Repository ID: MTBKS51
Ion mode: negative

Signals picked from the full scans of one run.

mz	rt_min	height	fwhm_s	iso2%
125.929	16.18	2.7e1	22	-
613.428	16.18	2.3e1	6	-
141.870	16.18	2.2e1	8	-
914.671	16.18	1.7e1	3	-
794.640	16.18	1.7e1	8	-
585.446	16.18	1.6e1	4	-
812.380	16.19	4.7e1	7	-
773.399	16.19	4.2e1	4	-
918.686	16.19	2.7e1	7	-
155.865	16.19	1.9e1	21	-
766.431	16.19	1.5e1	6	-
831.617	16.19	4.0e1	7	-
847.613	16.19	2.8e1	9	-
608.192	16.19	2.5e1	6	-
846.349	16.20	5.3e1	7	-
199.853	16.20	3.3e1	3	-
395.263	16.20	3.0e1	7	-
293.175	16.20	2.9e1	11	-
924.656	16.20	2.5e1	6	-
606.184	16.20	2.4e1	4	-
433.343	16.20	2.2e1	4	-
117.923	16.21	4.4e1	5	-
249.142	16.21	1.6e1	7	-
703.496	16.21	1.5e1	9	-
772.402	16.22	4.7e1	9	-
153.869	16.22	3.3e1	31	-
740.374	16.22	2.7e1	5	-
944.667	16.22	2.4e1	3	-
143.865	16.22	1.7e1	5	-
927.696	16.22	1.7e1	5	-
738.404	16.22	1.6e1	6	-
1035.715	16.23	1.9e1	4	-
544.439	16.23	1.7e1	6	-
954.583	16.23	1.6e1	6	-
628.448	16.24	3.7e1	8	-
453.326	16.24	3.2e1	4	-
905.698	16.24	2.3e1	4	-
934.667	16.24	1.4e1	5	-
697.490	16.24	4.8e1	3	-
1014.550	16.24	3.3e1	14	-
